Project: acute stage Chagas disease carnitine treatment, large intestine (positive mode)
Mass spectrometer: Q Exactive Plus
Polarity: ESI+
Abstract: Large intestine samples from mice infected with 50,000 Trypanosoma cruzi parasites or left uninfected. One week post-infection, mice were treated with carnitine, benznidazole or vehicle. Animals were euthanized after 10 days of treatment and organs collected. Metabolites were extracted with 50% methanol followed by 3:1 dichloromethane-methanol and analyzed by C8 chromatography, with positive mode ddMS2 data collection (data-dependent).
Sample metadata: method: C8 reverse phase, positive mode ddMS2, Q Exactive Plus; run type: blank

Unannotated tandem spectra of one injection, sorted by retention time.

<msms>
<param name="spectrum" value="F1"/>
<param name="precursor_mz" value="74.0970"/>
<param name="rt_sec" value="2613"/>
<masses>56.050 57.034 57.045 70.066 74.097</masses>
<heights>458 188 40 10 999</heights>
</msms>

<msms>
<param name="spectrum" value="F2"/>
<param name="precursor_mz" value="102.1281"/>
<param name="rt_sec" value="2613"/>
<masses>56.965 58.066 60.045 60.081 61.008 70.013 74.097 79.018 88.023 102.128</masses>
<heights>999 32 33 42 80 359 55 468 86 192</heights>
</msms>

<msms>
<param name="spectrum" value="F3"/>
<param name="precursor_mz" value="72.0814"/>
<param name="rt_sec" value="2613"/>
<masses>53.039 55.018 55.055 56.050 57.058 70.066 72.081</masses>
<heights>16 12 374 21 108 17 999</heights>
</msms>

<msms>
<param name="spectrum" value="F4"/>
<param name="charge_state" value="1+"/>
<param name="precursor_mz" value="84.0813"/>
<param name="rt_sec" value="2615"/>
<masses>55.055 56.050 67.055 84.081</masses>
<heights>17 208 18 999</heights>
</msms>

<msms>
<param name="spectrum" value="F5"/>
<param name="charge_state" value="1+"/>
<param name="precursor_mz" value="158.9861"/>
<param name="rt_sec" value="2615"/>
<masses>56.965 58.961 64.978 72.081 76.933 90.977 94.944 97.992 115.047 116.002 117.960 117.997 118.968 134.012 135.970 136.008 139.018 158.986</masses>
<heights>66 205 27 80 550 259 132 234 45 177 999 48 37 75 122 48 32 107</heights>
</msms>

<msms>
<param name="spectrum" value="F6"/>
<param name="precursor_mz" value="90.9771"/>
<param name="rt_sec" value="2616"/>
<masses>65.039 73.085</masses>
<heights>177 999</heights>
</msms>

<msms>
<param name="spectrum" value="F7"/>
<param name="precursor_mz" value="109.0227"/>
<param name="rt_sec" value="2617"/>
<masses>65.039 65.993 67.055 67.996 70.942 71.941 74.998 77.002 81.070 82.066 86.007 87.004 88.953 89.008 95.012 98.014 109.023</masses>
<heights>24 28 47 26 35 25 56 546 41 107 999 25 44 66 37 94 94</heights>
</msms>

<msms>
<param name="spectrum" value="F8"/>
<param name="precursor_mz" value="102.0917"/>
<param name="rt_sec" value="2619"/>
<masses>56.965 60.045 60.081 61.008 70.013 74.060 74.097 79.018 88.023 102.091</masses>
<heights>999 23 47 65 449 21 22 520 71 109</heights>
</msms>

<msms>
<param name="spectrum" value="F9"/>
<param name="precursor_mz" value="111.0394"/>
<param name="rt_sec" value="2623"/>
<masses>56.965 78.999 79.018 83.061 87.004 88.005 97.010</masses>
<heights>28 156 20 22 43 999 207</heights>
</msms>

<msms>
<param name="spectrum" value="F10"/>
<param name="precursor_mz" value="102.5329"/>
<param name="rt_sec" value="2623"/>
<masses>56.965 58.066 59.061 60.045 60.081 70.013 72.081 74.097 79.018 88.024</masses>
<heights>999 33 134 31 43 386 23 45 475 41</heights>
</msms>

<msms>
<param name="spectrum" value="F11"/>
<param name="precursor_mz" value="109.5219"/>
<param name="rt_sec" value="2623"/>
<masses>68.994 69.045 72.937 77.999 86.007 87.004 90.948 96.010</masses>
<heights>22 27 48 512 33 999 27 46</heights>
</msms>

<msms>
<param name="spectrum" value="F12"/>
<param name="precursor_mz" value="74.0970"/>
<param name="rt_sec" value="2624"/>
<masses>56.050 57.034 57.045 70.066 74.097</masses>
<heights>472 186 41 10 999</heights>
</msms>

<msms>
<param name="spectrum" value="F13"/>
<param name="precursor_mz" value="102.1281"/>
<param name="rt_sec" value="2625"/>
<masses>56.965 60.045 61.008 70.013 71.096 74.097 79.018 85.029 88.024 102.128</masses>
<heights>999 50 86 435 20 46 453 38 70 235</heights>
</msms>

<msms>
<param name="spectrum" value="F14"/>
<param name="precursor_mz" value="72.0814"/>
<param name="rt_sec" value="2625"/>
<masses>53.039 55.018 55.055 56.050 57.058 69.984 70.066 72.081</masses>
<heights>20 19 374 29 110 9 19 999</heights>
</msms>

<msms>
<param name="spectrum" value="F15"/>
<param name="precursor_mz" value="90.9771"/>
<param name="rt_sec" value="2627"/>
<masses>65.039 71.069 73.085</masses>
<heights>180 71 999</heights>
</msms>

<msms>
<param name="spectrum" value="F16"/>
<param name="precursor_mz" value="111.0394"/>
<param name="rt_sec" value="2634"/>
<masses>56.966 60.045 70.041 78.999 79.018 87.004 88.005 97.010</masses>
<heights>37 24 26 144 24 58 999 225</heights>
</msms>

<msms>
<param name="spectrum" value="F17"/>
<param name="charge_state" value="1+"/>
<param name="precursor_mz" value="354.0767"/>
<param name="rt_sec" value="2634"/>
<masses>62.982 64.978 72.081 104.008 104.992 132.987 144.040 146.019 172.035 198.050 216.023 226.068 244.079 336.065 354.076</masses>
<heights>169 18 76 97 210 790 24 93 29 16 130 97 329 211 999</heights>
</msms>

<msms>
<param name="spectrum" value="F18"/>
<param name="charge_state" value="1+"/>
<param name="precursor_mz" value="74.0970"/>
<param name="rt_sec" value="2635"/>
<masses>56.050 57.034 57.045 70.066 74.097</masses>
<heights>486 198 35 10 999</heights>
</msms>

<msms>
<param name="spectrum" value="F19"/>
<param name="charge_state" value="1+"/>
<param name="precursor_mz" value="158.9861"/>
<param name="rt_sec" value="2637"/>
<masses>56.965 58.961 72.081 76.933 90.977 94.944 97.992 100.076 106.041 115.047 116.002 117.960 117.997 118.967 134.012 135.970 136.008 139.018 158.986</masses>
<heights>50 147 65 535 215 124 206 32 25 52 157 999 41 37 58 125 50 42 103</heights>
</msms>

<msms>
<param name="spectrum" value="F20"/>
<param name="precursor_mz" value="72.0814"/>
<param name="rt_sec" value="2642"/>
<masses>53.039 55.019 55.055 56.050 57.058 70.066 72.081</masses>
<heights>15 12 378 25 111 16 999</heights>
</msms>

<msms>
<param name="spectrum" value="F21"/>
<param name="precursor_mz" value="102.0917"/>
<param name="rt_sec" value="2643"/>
<masses>56.965 60.045 60.081 61.008 70.013 72.081 74.097 79.018 84.081 85.029 88.023 102.091</masses>
<heights>999 21 22 58 378 35 34 419 21 20 77 97</heights>
</msms>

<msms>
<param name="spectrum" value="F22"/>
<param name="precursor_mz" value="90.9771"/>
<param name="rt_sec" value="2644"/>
<masses>65.039 71.069 73.046 73.085 79.873</masses>
<heights>72 34 28 999 29</heights>
</msms>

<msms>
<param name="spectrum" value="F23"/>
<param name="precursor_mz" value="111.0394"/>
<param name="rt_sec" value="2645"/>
<masses>56.966 78.999 83.061 87.004 88.005 97.010</masses>
<heights>30 136 22 43 999 180</heights>
</msms>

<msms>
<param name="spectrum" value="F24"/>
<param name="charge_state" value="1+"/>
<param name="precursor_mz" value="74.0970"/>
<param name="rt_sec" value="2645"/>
<masses>56.050 57.034 57.045 70.066 74.097</masses>
<heights>438 173 38 10 999</heights>
</msms>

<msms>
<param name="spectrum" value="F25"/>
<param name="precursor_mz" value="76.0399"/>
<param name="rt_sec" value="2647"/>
<masses>58.029 58.066 59.037 76.040</masses>
<heights>153 999 716 939</heights>
</msms>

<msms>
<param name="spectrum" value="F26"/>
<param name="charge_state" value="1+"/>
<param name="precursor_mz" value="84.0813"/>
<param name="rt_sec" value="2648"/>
<masses>55.055 56.050 67.055 82.066 84.081</masses>
<heights>20 200 19 6 999</heights>
</msms>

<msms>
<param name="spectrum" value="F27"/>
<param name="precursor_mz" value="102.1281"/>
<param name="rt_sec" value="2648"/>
<masses>56.965 60.045 61.008 70.013 74.097 79.018 88.023 102.128</masses>
<heights>999 41 97 397 52 452 76 248</heights>
</msms>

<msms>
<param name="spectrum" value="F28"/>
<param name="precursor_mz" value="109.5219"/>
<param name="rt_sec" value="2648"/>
<masses>68.994 69.045 72.938 77.999 86.007 87.004 90.948 96.010</masses>
<heights>26 22 52 558 28 999 32 41</heights>
</msms>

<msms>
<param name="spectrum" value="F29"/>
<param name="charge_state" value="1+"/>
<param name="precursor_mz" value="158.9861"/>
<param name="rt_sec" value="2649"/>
<masses>56.965 58.961 72.081 76.933 90.977 94.944 97.992 106.041 115.047 116.002 117.960 117.997 118.967 134.012 135.970 136.008 139.018 158.986</masses>
<heights>56 172 81 555 246 119 201 36 64 163 999 48 38 65 118 47 35 123</heights>
</msms>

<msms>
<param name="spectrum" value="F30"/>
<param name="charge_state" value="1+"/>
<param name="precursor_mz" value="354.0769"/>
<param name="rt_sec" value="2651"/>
<masses>62.982 72.081 104.008 104.992 132.987 143.031 144.039 146.018 172.034 206.040 216.024 226.067 244.079 336.065 354.076</masses>
<heights>152 59 95 210 795 18 24 125 48 25 142 87 379 244 999</heights>
</msms>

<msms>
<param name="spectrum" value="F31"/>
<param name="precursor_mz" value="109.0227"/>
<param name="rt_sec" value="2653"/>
<masses>65.993 67.055 68.050 70.942 74.998 77.002 81.070 82.066 86.007 87.005 88.953 89.008 92.050 95.012 98.014 109.023</masses>
<heights>31 62 32 38 72 535 48 101 999 25 39 45 36 48 121 91</heights>
</msms>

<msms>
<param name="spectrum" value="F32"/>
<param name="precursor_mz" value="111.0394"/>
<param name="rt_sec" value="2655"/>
<masses>56.965 70.066 77.999 78.999 79.018 87.004 88.005 97.010</masses>
<heights>36 23 27 148 30 52 999 177</heights>
</msms>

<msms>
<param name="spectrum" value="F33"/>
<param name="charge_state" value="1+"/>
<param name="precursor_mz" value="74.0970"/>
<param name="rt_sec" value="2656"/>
<masses>56.050 57.034 57.045 70.066 74.097</masses>
<heights>461 174 35 10 999</heights>
</msms>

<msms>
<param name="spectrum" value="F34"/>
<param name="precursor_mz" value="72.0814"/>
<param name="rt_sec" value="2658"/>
<masses>53.039 55.019 55.055 56.050 57.058 70.066 72.081</masses>
<heights>15 14 365 25 118 18 999</heights>
</msms>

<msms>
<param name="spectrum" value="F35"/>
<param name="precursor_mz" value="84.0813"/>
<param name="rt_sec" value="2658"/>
<masses>55.055 56.050 57.054 67.055 82.066 84.081</masses>
<heights>19 217 7 18 7 999</heights>
</msms>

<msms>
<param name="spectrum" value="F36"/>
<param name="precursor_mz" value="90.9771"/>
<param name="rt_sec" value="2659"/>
<masses>51.043 65.039 69.087 71.069 73.085</masses>
<heights>30 161 29 49 999</heights>
</msms>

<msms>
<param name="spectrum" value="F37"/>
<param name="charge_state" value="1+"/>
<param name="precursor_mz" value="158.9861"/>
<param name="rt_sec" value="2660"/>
<masses>56.965 58.961 72.081 76.933 90.977 94.944 97.992 100.076 115.047 116.002 117.960 117.997 118.967 134.012 135.970 136.008 139.018 158.986</masses>
<heights>60 222 74 539 294 118 264 42 59 197 999 53 31 66 127 81 54 110</heights>
</msms>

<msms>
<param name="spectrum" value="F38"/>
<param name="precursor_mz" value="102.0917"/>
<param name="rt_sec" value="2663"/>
<masses>56.965 58.066 60.045 60.081 61.008 70.013 70.091 74.097 79.018 88.023 102.092</masses>
<heights>999 37 41 38 107 354 54 38 445 51 117</heights>
</msms>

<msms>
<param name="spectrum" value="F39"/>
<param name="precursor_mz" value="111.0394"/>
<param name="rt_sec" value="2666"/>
<masses>56.965 60.045 77.999 78.999 79.018 83.061 87.004 88.005 97.010</masses>
<heights>37 23 26 137 21 26 47 999 195</heights>
</msms>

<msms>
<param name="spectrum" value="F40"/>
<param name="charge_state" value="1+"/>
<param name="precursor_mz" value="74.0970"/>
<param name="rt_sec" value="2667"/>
<masses>56.050 57.034 57.045 70.066 74.097</masses>
<heights>414 166 38 9 999</heights>
</msms>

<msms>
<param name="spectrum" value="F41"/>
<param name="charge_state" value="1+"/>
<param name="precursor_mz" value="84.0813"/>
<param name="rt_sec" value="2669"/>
<masses>55.055 56.050 57.054 67.055 82.065 84.081</masses>
<heights>16 201 6 18 8 999</heights>
</msms>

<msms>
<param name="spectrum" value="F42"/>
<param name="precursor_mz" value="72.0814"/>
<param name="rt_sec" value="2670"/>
<masses>53.039 55.018 55.055 56.050 57.058 70.066 72.081</masses>
<heights>16 17 382 26 116 16 999</heights>
</msms>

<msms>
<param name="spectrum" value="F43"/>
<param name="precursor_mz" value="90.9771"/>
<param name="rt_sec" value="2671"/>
<masses>64.898 65.039 73.085</masses>
<heights>39 63 999</heights>
</msms>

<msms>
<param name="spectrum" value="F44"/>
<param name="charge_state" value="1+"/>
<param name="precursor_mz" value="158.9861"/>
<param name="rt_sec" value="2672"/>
<masses>56.965 58.961 64.978 72.081 76.933 90.977 94.944 97.992 100.076 114.091 115.047 116.002 117.960 117.998 118.968 134.012 135.970 136.008 139.018 157.029 158.986</masses>
<heights>47 206 27 77 529 308 129 298 36 26 40 212 999 59 30 69 116 78 48 29 115</heights>
</msms>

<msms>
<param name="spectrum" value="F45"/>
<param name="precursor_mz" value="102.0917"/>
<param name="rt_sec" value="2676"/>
<masses>56.965 58.066 60.045 60.081 61.008 70.013 71.067 74.097 79.018 84.081 88.023 102.092</masses>
<heights>999 39 41 21 95 430 37 36 426 21 82 89</heights>
</msms>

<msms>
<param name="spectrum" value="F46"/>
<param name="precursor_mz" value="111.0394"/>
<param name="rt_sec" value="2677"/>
<masses>56.965 77.999 78.999 83.061 87.005 88.005 97.010</masses>
<heights>38 28 171 22 41 999 175</heights>
</msms>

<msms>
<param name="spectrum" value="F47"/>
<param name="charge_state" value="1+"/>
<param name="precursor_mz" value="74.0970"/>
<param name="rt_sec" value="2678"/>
<masses>56.050 57.034 57.045 70.066 74.097</masses>
<heights>439 182 30 10 999</heights>
</msms>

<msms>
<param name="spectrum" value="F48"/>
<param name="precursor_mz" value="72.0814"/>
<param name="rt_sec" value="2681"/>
<masses>53.039 55.019 55.055 56.050 57.058 69.829 70.065 72.081</masses>
<heights>16 13 368 28 112 11 16 999</heights>
</msms>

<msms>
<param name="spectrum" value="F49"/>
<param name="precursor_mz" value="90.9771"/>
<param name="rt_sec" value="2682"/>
<masses>65.039 71.069 73.085 79.869</masses>
<heights>94 45 999 33</heights>
</msms>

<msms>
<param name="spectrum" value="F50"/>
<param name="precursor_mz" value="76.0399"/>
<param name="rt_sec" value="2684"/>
<masses>58.029 58.066 59.037 70.520 76.040</masses>
<heights>135 999 557 31 791</heights>
</msms>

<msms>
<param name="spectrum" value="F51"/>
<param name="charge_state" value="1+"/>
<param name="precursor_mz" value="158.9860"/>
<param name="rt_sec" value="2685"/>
<masses>56.965 58.961 64.978 72.081 76.933 90.977 94.944 97.991 100.076 106.041 114.091 115.047 116.002 117.960 117.998 118.967 134.012 135.970 136.008 139.018 141.065 158.986</masses>
<heights>58 185 31 81 538 232 122 208 34 29 30 51 154 999 39 33 58 109 48 24 24 120</heights>
</msms>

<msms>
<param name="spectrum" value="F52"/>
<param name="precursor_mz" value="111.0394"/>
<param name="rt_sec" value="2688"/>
<masses>56.965 77.999 78.999 79.018 83.061 87.004 88.005 97.010</masses>
<heights>35 30 147 24 20 58 999 194</heights>
</msms>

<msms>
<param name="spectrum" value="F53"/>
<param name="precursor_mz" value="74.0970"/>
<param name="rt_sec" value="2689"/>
<masses>56.050 57.034 57.045 70.066 74.097</masses>
<heights>436 176 32 10 999</heights>
</msms>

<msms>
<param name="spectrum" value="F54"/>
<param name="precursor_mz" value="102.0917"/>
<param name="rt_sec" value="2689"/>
<masses>56.965 58.066 60.045 60.081 61.008 70.013 74.097 79.018 85.029 88.024 102.092</masses>
<heights>999 43 36 21 64 446 21 457 21 70 93</heights>
</msms>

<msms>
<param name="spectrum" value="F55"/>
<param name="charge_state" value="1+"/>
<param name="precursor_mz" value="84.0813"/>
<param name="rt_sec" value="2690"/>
<masses>55.055 56.050 67.055 84.081</masses>
<heights>19 208 17 999</heights>
</msms>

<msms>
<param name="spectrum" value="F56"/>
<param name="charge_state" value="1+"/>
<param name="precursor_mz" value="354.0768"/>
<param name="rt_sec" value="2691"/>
<masses>62.982 64.978 72.081 104.009 104.993 132.987 143.031 144.039 146.019 172.034 198.013 206.040 216.024 226.068 244.079 336.065 354.076</masses>
<heights>166 28 65 67 292 850 20 17 94 57 20 22 128 103 413 246 999</heights>
</msms>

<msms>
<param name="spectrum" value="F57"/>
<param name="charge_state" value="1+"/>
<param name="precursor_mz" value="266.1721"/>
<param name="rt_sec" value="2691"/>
<masses>56.965 102.070 113.964 134.032 136.868 166.047 210.242 243.054 266.171</masses>
<heights>34 27 36 104 26 26 24 36 999</heights>
</msms>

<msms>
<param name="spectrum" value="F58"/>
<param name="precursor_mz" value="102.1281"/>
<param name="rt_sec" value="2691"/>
<masses>56.965 58.066 60.045 60.081 61.008 70.013 72.081 74.097 79.018 88.023 102.128</masses>
<heights>999 30 33 41 69 415 35 42 495 80 240</heights>
</msms>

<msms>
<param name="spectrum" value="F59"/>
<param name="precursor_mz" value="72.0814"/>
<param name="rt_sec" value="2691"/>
<masses>53.039 55.018 55.055 56.050 57.058 70.066 72.081</masses>
<heights>17 15 394 25 119 15 999</heights>
</msms>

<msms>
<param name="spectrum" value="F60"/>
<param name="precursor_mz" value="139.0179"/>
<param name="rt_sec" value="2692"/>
<masses>56.943 56.965 70.066 81.045 83.049 93.045 95.061 97.076 97.991 121.040 121.076</masses>
<heights>59 999 29 41 45 37 30 35 106 139 146</heights>
</msms>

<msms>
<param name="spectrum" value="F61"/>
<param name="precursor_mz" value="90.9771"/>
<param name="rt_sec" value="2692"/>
<masses>65.039 71.033 71.037 73.085</masses>
<heights>138 45 37 999</heights>
</msms>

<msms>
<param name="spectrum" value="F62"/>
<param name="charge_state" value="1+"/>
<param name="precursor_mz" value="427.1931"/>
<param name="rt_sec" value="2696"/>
<masses>64.978 70.080 129.078 195.062 213.073 237.109 299.109 310.937 323.146 427.192</masses>
<heights>42 168 21 39 51 52 43 22 52 999</heights>
</msms>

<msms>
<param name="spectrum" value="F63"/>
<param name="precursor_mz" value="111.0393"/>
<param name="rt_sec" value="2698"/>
<masses>56.965 60.045 78.999 79.018 83.061 87.004 88.005 97.010</masses>
<heights>31 21 146 25 23 44 999 212</heights>
</msms>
